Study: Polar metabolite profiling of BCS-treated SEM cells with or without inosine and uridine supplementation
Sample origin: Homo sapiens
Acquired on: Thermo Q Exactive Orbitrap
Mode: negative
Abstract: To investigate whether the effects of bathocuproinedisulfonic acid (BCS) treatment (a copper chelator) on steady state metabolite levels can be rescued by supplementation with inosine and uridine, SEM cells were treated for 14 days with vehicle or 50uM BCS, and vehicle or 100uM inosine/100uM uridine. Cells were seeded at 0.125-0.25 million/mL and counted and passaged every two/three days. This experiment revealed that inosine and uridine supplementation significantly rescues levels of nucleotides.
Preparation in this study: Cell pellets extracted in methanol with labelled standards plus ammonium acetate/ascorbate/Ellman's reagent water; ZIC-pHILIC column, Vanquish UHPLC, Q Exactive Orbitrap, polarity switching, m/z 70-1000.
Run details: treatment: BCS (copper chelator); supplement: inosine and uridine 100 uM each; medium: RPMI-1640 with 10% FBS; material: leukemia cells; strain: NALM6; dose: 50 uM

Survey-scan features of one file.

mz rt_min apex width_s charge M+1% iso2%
87.009 10.39 1.1e6 7 - - -
138.987 10.39 7.2e5 5 - - -
132.032 10.39 3.9e5 14 - - -
229.987 10.39 3.7e5 8 - - -
260.992 10.39 3.1e5 7 - - -
175.037 10.39 3.0e5 12 - - -
555.063 10.39 2.7e5 14 - - -
348.026 10.39 2.2e5 7 - - -
276.987 10.39 2.2e5 7 - - -
321.027 10.39 2.1e5 8 - - -
422.050 10.39 2.0e5 10 - - -
350.975 10.39 1.7e5 28 - - -
211.002 10.39 1.5e5 19 - - -
406.044 10.39 1.4e5 8 - - -
153.994 10.39 1.3e5 6 - - -
351.027 10.39 1.3e5 10 - - -
393.982 10.39 1.2e5 13 - - -
105.509 10.39 8.5e4 22 - - -
423.260 10.41 2.7e5 15 - - -
321.001 10.41 1.5e5 20 - - -
156.031 10.41 1.1e5 37 - - -
74.000 10.41 1.1e5 5 - - -
259.022 10.43 1.5e6 14 - - -
372.003 10.43 3.4e5 16 - - -
241.060 10.43 2.3e5 24 - - -
129.040 10.43 1.5e5 16 - - -
136.005 10.43 1.0e5 9 - - -
309.992 10.43 1.0e5 9 - - -
238.008 10.43 8.7e4 8 - - -
91.022 10.45 1.8e5 7 - - -
349.054 10.45 1.5e5 13 - - -
202.037 10.45 1.5e5 82 - - -
307.031 10.45 1.3e5 21 - - -
76.970 10.47 5.1e5 136 - - -
71.014 10.47 4.3e5 14 - - -
389.017 10.47 1.4e5 26 - - -
112.989 10.49 6.2e5 15 - - -
263.041 10.49 2.5e5 20 - - -
188.983 10.49 2.3e5 23 - - -
275.013 10.49 2.0e5 23 - - -
114.021 10.49 1.9e5 29 - - -
326.188 10.49 1.5e5 12 - - -
156.014 10.49 1.2e5 68 - - -
505.084 10.49 1.1e5 14 - - -
139.005 10.49 1.0e5 9 - - -
230.000 10.49 8.6e4 8 - - -
539.069 10.50 3.5e5 14 - - -
465.089 10.50 1.8e5 13 - - -
177.041 10.50 1.7e5 7 - - -
163.075 10.50 1.4e5 8 - - -
112.005 10.50 1.2e5 31 - - -
193.009 10.50 1.1e5 9 - - -
187.026 10.50 7.4e4 9 - - -
96.970 10.52 1.8e6 35 - - -
341.073 10.52 1.3e6 16 1 13 -
357.970 10.52 3.5e5 16 - - -
557.081 10.52 2.9e5 30 - - -
303.084 10.52 1.8e5 9 - - -
422.783 10.52 1.7e5 17 - - -
422.798 10.52 1.6e5 22 - - -
206.031 10.52 1.2e5 28 - - -
357.047 10.52 1.2e5 13 - - -
221.031 10.52 1.1e5 21 - - -
275.088 10.52 1.1e5 13 - - -
119.036 10.52 8.5e4 20 - - -
87.009 10.54 9.9e5 18 - - -
134.991 10.54 3.8e5 23 - - -
426.030 10.54 3.3e5 23 - - -
185.010 10.54 1.5e5 23 - - -
409.032 10.54 1.5e5 42 - - -
353.008 10.54 8.0e4 8 - - -
351.056 10.54 7.8e4 10 - - -
72.993 10.56 3.9e5 7 - - -
297.883 10.56 2.6e5 13 - - -
295.885 10.56 2.2e5 37 - - -
128.008 10.56 1.5e5 28 - - -
335.061 10.56 1.2e5 26 - - -
123.903 10.56 1.1e5 12 - - -
194.998 10.56 1.1e5 14 - - -
244.971 10.56 8.8e4 20 - - -
219.032 10.56 7.6e4 12 - - -
451.073 10.58 2.3e5 28 - - -
154.976 10.58 2.3e5 14 - - -
238.979 10.58 1.7e5 34 - - -
299.041 10.58 1.3e5 15 - - -
157.088 10.58 1.1e5 7 - - -
118.006 10.58 9.7e4 69 - - -
275.041 10.60 3.0e5 27 - - -
379.088 10.60 3.0e5 55 - - -
667.024 10.60 1.6e5 27 - - -
421.042 10.60 1.4e5 39 - - -
440.085 10.60 1.3e5 9 - - -
259.977 10.60 1.1e5 50 - - -
495.080 10.60 1.0e5 15 - - -
129.057 10.60 8.4e4 50 - - -
235.046 10.62 8.2e5 16 - - -
291.017 10.62 3.2e5 13 - - -
319.011 10.62 2.0e5 18 - - -
291.036 10.62 1.1e5 18 - - -
213.041 10.62 1.1e5 23 - - -
306.940 10.62 1.0e5 11 - - -
201.041 10.62 9.4e4 20 - - -
198.061 10.62 6.3e4 9 - - -
206.935 10.62 6.1e4 7 - - -
102.020 10.62 5.5e4 20 - - -
263.022 10.64 4.0e5 15 - - -
368.977 10.64 1.8e5 12 - - -
86.025 10.64 1.8e5 51 - - -
400.994 10.64 1.7e5 14 - - -
288.976 10.64 1.7e5 9 - - -
205.160 10.64 1.6e5 27 - - -
452.992 10.64 1.5e5 19 - - -
231.051 10.64 1.1e5 6 - - -
393.067 10.64 1.0e5 15 - - -
291.009 10.64 8.8e4 21 - - -
151.982 10.64 7.0e4 9 - - -
309.992 10.64 6.4e4 13 - - -
184.987 10.66 1.4e6 19 - - -
155.000 10.66 6.1e5 50 - - -
310.988 10.66 3.2e5 75 - - -
149.010 10.66 2.9e5 19 - - -
239.004 10.66 2.7e5 47 - - -
303.016 10.66 1.3e5 14 - - -
115.041 10.66 9.7e4 23 - - -
295.031 10.68 1.4e5 15 - - -
402.011 10.70 3.9e5 20 - - -
238.008 10.70 8.4e4 8 - - -
75.009 10.72 1.3e6 12 - - -
261.948 10.72 5.4e5 20 - - -
525.053 10.72 2.6e5 13 - - -
248.973 10.72 1.6e5 25 - - -
382.965 10.72 1.3e5 14 - - -
172.987 10.72 9.3e4 12 - - -
154.001 10.72 9.1e4 28 - - -
112.989 10.74 5.3e5 19 - - -
265.056 10.74 4.2e5 15 - - -
491.048 10.74 1.5e5 7 - - -
175.033 10.74 1.3e5 42 - - -
449.038 10.74 1.1e5 36 - - -
154.982 10.74 1.1e5 69 - - -
262.025 10.74 1.0e5 11 - - -
509.059 10.74 9.6e4 16 - - -
558.113 10.74 9.3e4 13 - - -
111.021 10.74 8.6e4 7 - - -
524.058 10.74 8.5e4 12 - - -
242.013 10.74 7.9e4 11 - - -
410.960 10.74 7.6e4 12 - - -
469.084 10.74 5.9e4 11 - - -
477.069 10.76 2.5e5 18 - - -
541.085 10.76 2.5e5 35 1 30 -
484.047 10.76 1.9e5 14 - - -
458.902 10.76 1.6e5 25 - - -
460.900 10.76 9.5e4 12 - - -
135.015 10.76 9.0e4 15 - - -
124.042 10.76 8.4e4 52 - - -
306.940 10.76 8.0e4 13 - - -
212.998 10.76 7.6e4 27 - - -
161.037 10.76 7.0e4 8 - - -
136.995 10.76 6.2e4 7 - - -
334.046 10.78 1.6e6 19 - - -
96.960 10.78 5.3e5 23 - - -
523.074 10.78 4.2e5 59 1 26 -
126.021 10.78 3.4e5 23 - - -
404.028 10.78 2.2e5 26 - - -
479.085 10.78 1.3e5 20 - - -
326.188 10.78 9.2e4 18 - - -
171.140 10.78 6.4e4 8 - - -
365.073 10.78 5.2e4 7 - - -
261.966 10.78 4.9e4 6 - - -
343.031 10.80 2.0e5 20 - - -
421.007 10.80 1.8e5 16 - - -
461.057 10.80 1.4e5 21 - - -
197.978 10.80 1.4e5 25 - - -
395.064 10.80 1.3e5 8 - - -
522.078 10.80 1.2e5 63 - - -
144.031 10.80 1.1e5 21 - - -
294.179 10.80 1.0e5 9 - - -
291.053 10.80 9.9e4 20 - - -
403.031 10.80 7.2e4 15 - - -
189.041 10.80 5.9e4 12 - - -
351.055 10.80 5.0e4 7 - - -
201.005 10.82 1.2e5 16 - - -
249.062 10.82 1.1e5 13 - - -
289.068 10.82 9.5e4 14 - - -
295.067 10.82 9.5e4 39 - - -
156.003 10.82 9.5e4 39 - - -
363.068 10.82 8.8e4 13 - - -
257.030 10.82 8.1e4 19 - - -
305.986 10.82 7.6e4 7 - - -
312.172 10.82 7.5e4 56 - - -
94.993 10.82 7.1e4 9 - - -
168.982 10.84 5.4e5 13 - - -
285.025 10.84 3.4e5 18 - - -
163.075 10.84 1.1e5 59 - - -
145.052 10.84 9.7e4 9 - - -
134.019 10.84 8.9e4 33 - - -
229.036 10.84 8.7e4 13 - - -
426.069 10.86 1.3e6 41 1 17 -
483.043 10.86 1.2e6 13 - - -
337.022 10.86 1.8e5 19 - - -
